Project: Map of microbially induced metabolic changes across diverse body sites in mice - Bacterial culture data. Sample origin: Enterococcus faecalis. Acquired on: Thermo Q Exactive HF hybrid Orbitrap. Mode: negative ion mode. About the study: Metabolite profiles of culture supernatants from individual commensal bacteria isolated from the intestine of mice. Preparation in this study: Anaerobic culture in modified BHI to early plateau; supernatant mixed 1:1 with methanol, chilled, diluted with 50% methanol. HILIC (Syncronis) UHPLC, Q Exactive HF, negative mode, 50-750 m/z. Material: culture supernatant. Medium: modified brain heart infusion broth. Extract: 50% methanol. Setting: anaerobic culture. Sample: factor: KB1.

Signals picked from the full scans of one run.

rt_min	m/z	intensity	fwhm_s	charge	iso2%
4.71	260.113	5.7e4	7	-	-
4.71	232.934	4.2e4	9	-	-
4.71	591.062	3.4e4	8	-	-
4.71	131.042	3.4e4	8	-	-
4.71	127.654	3.3e4	8	3	-
4.71	171.077	3.3e4	3	-	-
4.71	276.076	2.8e4	7	-	-
4.71	390.868	2.7e4	6	-	-
4.71	169.958	2.6e4	6	-	-
4.71	124.987	1.7e4	12	-	-
4.71	284.976	1.7e4	9	-	-
4.71	151.025	1.7e4	7	-	-
4.71	128.433	1.6e4	4	-	-
4.71	356.144	1.4e4	8	-	-
4.71	228.798	1.3e4	5	-	-
4.71	508.024	1.2e4	8	-	-
4.71	128.835	1.2e4	8	-	-
4.71	278.972	1.1e4	6	-	-
4.72	100.040	1.1e5	5	-	-
4.72	128.026	8.2e4	6	-	-
4.72	210.957	3.7e4	8	-	-
4.72	124.991	3.3e4	5	-	-
4.72	127.684	3.1e4	7	-	-
4.72	128.386	3.1e4	9	-	-
4.72	144.029	2.6e4	5	-	-
4.72	82.954	2.5e4	7	-	-
4.72	347.045	2.5e4	12	-	-
4.72	314.991	2.3e4	10	-	-
4.72	317.116	1.9e4	5	-	-
4.72	438.042	1.8e4	8	-	-
4.72	359.001	1.5e4	10	-	-
4.72	232.081	1.4e4	5	-	-
4.72	127.487	1.1e4	10	-	-
4.73	265.110	5.1e4	3	-	-
4.73	201.039	4.9e4	5	-	-
4.73	375.129	4.4e4	4	-	-
4.73	174.040	3.1e4	9	-	-
4.73	446.056	3.0e4	8	-	-
4.73	246.087	2.9e4	4	-	-
4.73	213.033	2.7e4	4	-	-
4.73	124.954	2.2e4	12	-	-
4.73	127.836	2.2e4	8	-	-
4.73	128.417	2.1e4	9	-	-
4.73	173.025	2.0e4	9	-	-
4.73	444.033	1.9e4	8	-	-
4.73	127.638	1.7e4	8	-	-
4.73	59.971	1.1e4	10	-	-
4.74	406.124	1.2e5	4	1	-
4.74	318.736	9.9e4	18	-	-
4.74	128.025	9.2e4	5	-	-
4.74	128.024	8.9e4	6	-	-
4.74	164.011	7.7e4	13	-	-
4.74	71.014	6.2e4	5	-	-
4.74	148.952	6.1e4	9	-	-
4.74	249.054	4.7e4	4	-	-
4.74	564.164	2.8e4	9	-	-
4.74	227.066	2.6e4	5	-	-
4.74	199.108	2.2e4	7	-	-
4.74	214.054	2.0e4	8	-	-
4.74	336.949	1.8e4	15	-	-
4.74	291.876	1.4e4	11	-	-
4.74	356.108	1.2e4	6	-	-
4.74	129.975	1.1e4	5	-	-
4.75	128.044	8.7e4	6	-	-
4.75	213.123	7.6e4	11	-	-
4.75	166.008	3.0e4	13	-	-
4.75	414.139	1.7e4	10	-	-
4.75	340.077	1.7e4	4	-	-
4.75	63.992	1.6e4	11	-	-
4.75	378.096	1.4e4	2	-	-
4.75	130.050	1.4e4	2	-	-
4.75	606.318	1.2e4	2	-	-
4.75	226.952	1.2e4	3	-	-
4.76	263.088	1.0e5	5	1	-
4.76	128.023	8.7e4	3	-	-
4.76	165.990	2.7e4	14	-	-
4.76	118.926	1.8e4	23	-	-
4.76	59.996	1.7e4	4	-	-
4.76	240.967	1.4e4	14	-	-
4.77	185.993	1.0e5	23	-	-
4.77	425.239	8.3e4	7	1	-
4.77	135.044	2.8e4	6	-	-
4.77	214.015	2.7e4	10	-	-
4.77	245.113	2.2e4	11	-	-
4.77	224.078	1.5e4	5	-	-
4.77	217.930	1.5e4	17	-	-
4.77	157.900	1.4e4	9	-	-
4.77	233.971	1.2e4	3	-	-
4.77	455.249	1.1e4	2	-	-
4.77	114.024	1.1e4	7	-	-
4.78	235.032	8.0e4	16	-	-
4.78	197.042	2.7e4	5	-	-
4.78	137.022	2.1e4	17	-	-
4.78	221.011	1.1e4	8	-	-
4.79	225.965	1.9e4	4	-	-
4.79	292.048	1.3e4	6	-	-
4.79	130.050	1.2e4	4	-	-
4.79	244.027	1.1e4	6	-	-
4.80	227.103	5.7e4	10	-	-
4.80	216.929	2.8e4	3	-	-
4.80	396.012	2.7e4	9	-	-
4.80	128.423	2.5e4	4	-	-
4.80	467.212	2.4e4	5	-	-
4.80	129.019	1.8e4	3	-	-
4.80	117.019	1.8e4	72	-	-
4.80	212.001	1.6e4	4	-	-
4.80	288.088	1.6e4	6	-	-
4.80	146.922	1.5e4	4	-	-
4.80	289.878	1.4e4	5	-	-
4.80	257.121	1.2e4	9	-	-
4.81	110.975	9.8e4	5	-	-
4.81	185.056	6.4e4	13	-	-
4.81	187.990	3.3e4	19	-	-
4.81	280.925	1.2e4	11	-	-
4.82	314.098	1.9e4	6	-	-
4.82	373.123	1.7e4	5	-	-
4.82	401.166	1.4e4	6	-	-
4.82	386.056	1.4e4	12	-	-
4.82	68.995	1.1e4	10	-	-
4.83	273.964	7.8e4	23	-	-
4.83	338.171	6.5e4	6	1	-
4.83	71.014	4.2e4	9	-	-
4.83	211.996	3.9e4	23	-	-
4.83	295.946	2.6e4	22	-	-
4.83	312.975	1.8e4	13	-	-
4.83	375.991	1.8e4	8	-	-
4.83	243.134	1.7e4	9	-	-
4.83	273.071	1.2e4	5	-	-
4.83	157.967	1.1e4	18	-	-
4.83	183.969	1.1e4	13	-	-
4.83	275.964	1.1e4	24	-	-
4.84	256.118	6.6e4	12	-	-
4.84	89.009	4.4e4	9	-	-
4.84	61.979	3.5e4	4	-	-
4.84	173.962	3.1e4	13	-	-
4.84	144.991	2.2e4	4	-	-
4.84	256.022	1.9e4	18	-	-
4.84	161.913	1.8e4	10	-	-
4.84	289.878	1.1e4	4	-	-
4.84	101.924	1.1e4	24	-	-
4.85	347.093	8.3e4	13	1	-
4.85	130.014	5.2e4	6	-	-
4.85	224.826	4.7e4	8	-	-
4.85	271.985	3.3e4	16	-	-
4.85	101.980	3.1e4	7	-	-
4.85	183.933	3.0e4	20	-	-
4.85	290.954	2.7e4	8	-	-
4.85	61.997	2.3e4	3	-	-
4.85	308.076	2.0e4	4	-	-
4.85	248.921	2.0e4	15	-	-
4.85	309.042	2.0e4	3	-	-
4.85	145.931	1.9e4	25	-	-
4.85	228.098	1.3e4	7	-	-
4.85	244.949	1.2e4	8	-	-
4.85	119.946	1.1e4	8	-	-
4.86	146.965	1.2e5	5	-	-
4.86	246.846	4.2e4	20	-	-
4.86	229.959	4.2e4	27	-	-
4.86	89.008	4.1e4	5	-	-
4.86	222.829	4.1e4	8	-	-
4.86	61.979	3.2e4	6	-	-
4.86	387.139	2.5e4	5	-	-
4.86	174.001	2.4e4	9	-	-
4.86	207.918	2.0e4	9	-	-
4.86	261.054	2.0e4	7	-	-
4.86	278.069	1.7e4	6	-	-
4.86	231.955	1.4e4	22	-	-
4.86	130.050	1.1e4	10	-	-
4.87	184.072	2.7e4	6	-	-
4.87	222.810	2.2e4	17	-	-
4.87	128.931	1.5e4	5	-	-
4.87	226.823	1.3e4	9	-	-
4.88	128.062	1.1e5	5	-	-
4.88	244.849	4.6e4	19	-	-
4.88	196.810	1.6e4	14	-	-
4.89	89.040	4.5e4	15	-	-
4.89	187.072	2.3e4	9	-	-
4.89	278.062	1.3e4	7	-	-
4.90	332.112	1.8e4	5	-	-
4.92	201.801	7.4e4	18	-	-
4.92	344.108	7.3e4	13	-	-
4.92	292.869	5.3e4	26	-	-
4.92	160.007	2.9e4	6	-	-
4.92	197.056	2.8e4	5	-	-
4.92	185.949	2.5e4	9	-	-
4.92	283.053	2.5e4	8	-	-
4.92	366.090	2.5e4	7	-	-
4.92	372.139	1.5e4	5	-	-
4.92	395.228	1.3e4	4	-	-
4.92	322.064	1.3e4	5	-	-
4.92	227.996	1.3e4	5	-	-
4.92	300.043	1.2e4	5	-	-
4.92	313.879	1.2e4	18	-	-
4.93	300.082	2.2e4	6	-	-
4.93	248.843	1.4e4	19	-	-
4.93	317.990	1.4e4	12	-	-
4.93	286.880	1.3e4	17	-	-
4.93	185.970	1.2e4	22	-	-
4.93	175.957	1.2e4	23	-	-
4.94	218.816	8.5e4	19	-	-
4.94	128.008	8.4e4	5	-	-
4.94	193.815	3.5e4	18	-	-
4.94	264.009	2.0e4	23	-	-
4.94	328.150	1.9e4	9	-	-
4.94	273.985	1.8e4	17	-	-
4.94	285.144	1.5e4	11	-	-
4.94	267.856	1.2e4	18	-	-
4.95	305.069	7.7e4	4	1	-
4.95	128.062	6.2e4	11	-	-
4.95	127.051	2.0e4	8	-	-
4.95	311.882	1.7e4	15	-	-
4.95	113.926	1.4e4	27	-	-
4.96	68.014	2.7e4	15	-	-
4.96	125.046	2.7e4	5	-	-
4.96	74.024	1.7e4	6	-	-
4.96	117.030	1.4e4	6	-	-
4.97	220.813	8.6e4	18	-	-
4.97	271.129	3.7e4	7	-	-
4.97	75.008	2.0e4	52	-	-
4.97	340.150	1.5e4	6	-	-
4.97	331.113	1.2e4	6	-	-
4.98	142.050	5.0e4	8	-	-
4.98	345.129	3.4e4	6	1	-
4.98	374.129	3.2e4	9	-	-
4.98	159.869	1.9e4	7	-	-
4.98	317.134	1.4e4	6	-	-
5.00	241.082	9.3e4	6	1	-
5.00	235.038	1.5e4	5	-	-
5.00	181.071	1.4e4	4	-	-
5.01	373.123	7.7e4	6	-	-
5.02	132.030	3.8e4	17	-	-
5.02	319.095	3.8e4	6	-	-
5.02	249.807	3.5e4	6	-	-
5.02	456.179	2.9e4	6	1	-
5.02	185.949	2.8e4	5	-	-
5.02	275.087	2.1e4	7	-	-
5.02	226.082	1.4e4	6	-	-
5.03	223.071	7.5e4	4	1	-
5.03	255.821	7.0e4	20	-	-
5.03	180.066	5.0e4	4	-	-
5.03	246.061	4.9e4	6	-	-
5.03	89.009	4.5e4	9	-	-
5.03	322.935	1.2e4	21	-	-
5.03	168.066	1.2e4	9	-	-
5.04	419.155	2.6e4	5	-	-
5.04	386.155	1.4e4	4	-	-
5.04	215.885	1.1e4	24	-	-
5.06	336.119	8.9e4	4	1	-
5.06	185.949	2.9e4	4	-	-
5.06	159.869	2.8e4	4	-	-
5.06	326.090	2.6e4	4	-	-
5.06	380.144	2.2e4	4	-	-
5.06	375.129	2.0e4	5	-	-
5.06	230.012	1.9e4	7	-	-
5.06	213.888	1.7e4	21	-	-
5.06	242.102	1.7e4	15	-	-
5.06	353.109	1.3e4	4	-	-
5.06	324.932	1.3e4	22	-	-
5.07	230.066	1.7e4	7	-	-
5.08	220.027	2.0e4	10	-	-
5.08	381.084	1.7e4	7	-	-
5.08	201.039	1.4e4	6	-	-
5.09	170.056	1.1e5	6	1	-
5.09	187.024	8.0e4	5	1	-
5.09	128.008	2.5e4	16	-	-
5.10	159.869	4.5e4	3	-	-
5.10	267.072	1.6e4	6	-	-
5.10	375.139	1.2e4	4	-	-
5.12	184.072	1.1e5	5	1	-
5.12	228.098	8.8e4	6	1	-
5.12	174.040	4.7e4	7	-	-
5.12	455.213	2.8e4	4	1	-
5.12	126.067	1.2e4	4	-	-
5.12	278.827	1.2e4	21	-	-
5.13	324.155	1.8e4	6	-	-
5.14	218.066	5.5e4	7	1	-
5.14	112.040	3.4e4	6	-	-
5.14	258.004	1.5e4	5	-	-
5.15	275.102	4.4e4	5	1	-
5.17	257.818	6.2e4	22	-	-
5.17	89.040	4.1e4	9	-	-
5.17	259.815	2.0e4	20	-	-
5.17	176.056	1.5e4	14	-	-
5.17	169.834	1.3e4	16	-	-
5.17	530.236	1.2e4	6	-	-
5.18	136.862	5.3e4	28	-	-
5.18	200.055	3.7e4	8	-	-
5.18	89.008	3.6e4	14	-	-
5.18	562.247	2.8e4	6	1	-
5.18	290.102	2.0e4	8	-	-
5.18	171.831	1.1e4	20	-	-
5.18	495.257	1.1e4	5	-	-
5.19	167.836	3.7e4	16	-	-
5.19	169.833	3.1e4	20	-	-
5.19	259.074	2.7e4	6	-	-
5.19	257.113	2.4e4	5	-	-
5.19	243.134	1.1e4	13	-	-
5.20	284.124	3.2e4	11	1	-
5.20	108.935	1.6e4	64	-	-
5.22	374.129	4.3e4	50	-	-
5.22	362.874	1.9e4	78	-	-
5.22	128.008	1.6e4	11	-	-
5.22	128.062	1.5e4	14	-	-
5.23	134.865	8.8e4	27	-	-
5.23	157.061	5.2e4	5	-	-
5.23	185.949	2.6e4	10	-	-
5.23	455.213	2.3e4	4	-	-
5.24	182.056	1.3e4	7	-	-
5.25	575.200	1.8e4	4	-	-
5.25	185.027	1.2e4	11	-	-
5.27	262.038	1.3e4	5	-	-
5.28	222.043	8.7e4	6	1	-
5.28	310.064	2.6e4	11	-	-
5.28	146.959	1.5e4	48	-	-
5.29	129.019	8.9e4	5	1	-
5.29	231.097	8.1e4	7	1	-
5.29	89.009	3.7e4	27	-	-
5.29	85.029	3.4e4	5	-	-
5.29	111.008	1.7e4	5	-	-
5.29	227.049	1.3e4	4	-	-
5.29	310.118	1.2e4	3	-	-
5.30	278.069	1.4e4	5	-	-
5.32	269.086	3.9e4	7	1	-
5.32	102.933	2.2e4	59	-	-
5.32	71.014	1.7e4	9	-	-
5.33	160.841	1.1e5	26	-	-
5.33	162.838	1.0e5	26	-	-
5.33	225.061	8.9e4	8	1	-
5.33	215.032	3.7e4	8	-	-
5.33	101.024	2.9e4	10	-	-
5.33	164.835	2.6e4	30	-	-
5.33	161.045	2.5e4	12	-	-
5.33	113.024	2.5e4	11	-	-
5.33	192.944	2.3e4	43	-	-
5.33	356.145	2.2e4	7	-	-
5.33	185.844	2.1e4	11	-	-
5.33	263.102	2.0e4	6	-	-
5.33	143.034	1.6e4	10	-	-
5.33	187.860	1.6e4	15	-	-
5.33	308.097	1.6e4	7	-	-
5.34	190.949	6.1e4	45	-	-
5.34	356.254	5.2e4	4	1	-
5.34	254.066	3.6e4	7	1	-
5.34	226.035	2.9e4	8	-	-
5.34	164.057	1.8e4	5	-	-
5.37	185.949	2.0e4	8	-	-
5.38	625.300	4.8e4	6	1	-
5.38	264.071	2.1e4	10	-	-
5.38	277.154	1.2e4	5	-	-
5.39	90.933	8.6e4	55	-	-
5.39	148.918	7.1e4	54	-	-
5.39	115.020	5.3e4	44	-	-
5.39	135.026	2.6e4	8	-	-
5.39	270.941	1.5e4	44	-	-
5.39	157.013	1.3e4	6	-	-
5.39	88.988	1.3e4	36	-	-
5.39	137.022	1.2e4	5	-	-
5.39	227.066	1.2e4	6	-	-
5.39	172.988	1.2e4	6	-	-
5.39	262.910	1.1e4	14	-	-
5.41	273.108	9.7e4	5	1	-
5.41	296.099	2.2e4	4	-	-
5.41	217.082	2.0e4	5	-	-
5.41	239.139	1.5e4	5	-	-
5.41	321.075	1.4e4	5	-	-
5.41	258.936	1.3e4	48	-	-
5.42	196.072	6.4e4	5	1	-
5.42	225.087	3.4e4	33	-	-
5.42	92.929	3.0e4	54	-	-
5.42	250.059	2.2e4	5	-	-
5.42	291.097	1.9e4	8	-	-
5.42	304.114	1.9e4	5	-	-
5.42	282.069	1.6e4	5	-	-
5.42	372.155	1.5e4	4	-	-
5.42	299.098	1.5e4	5	-	-
5.42	260.087	1.5e4	5	-	-
5.42	274.074	1.2e4	11	-	-
5.42	568.260	1.1e4	6	-	-
5.43	171.040	4.8e4	6	-	-
5.43	463.179	2.0e4	5	1	-
5.43	505.192	1.9e4	9	-	-
5.43	110.035	1.2e4	61	-	-
5.43	178.814	1.2e4	3	-	-
5.44	201.821	1.1e5	2	-	-
5.44	345.092	6.6e4	10	1	-
5.44	89.040	3.5e4	33	-	-
5.44	269.038	3.0e4	6	-	-
5.44	560.234	1.3e4	4	-	-
5.46	118.050	2.9e4	6	-	-
5.46	161.056	2.1e4	7	-	-
5.47	344.145	2.2e4	5	-	-
5.47	629.265	1.6e4	5	1	-
5.48	199.071	5.3e4	6	1	-
5.48	220.766	3.9e4	5	-	-
5.48	204.790	3.2e4	5	-	-
5.48	206.789	2.6e4	5	-	-
5.48	148.903	1.2e4	5	-	-
5.48	146.906	1.1e4	5	-	-
5.49	270.750	1.0e5	7	-	-
5.49	274.056	9.8e4	6	1	-
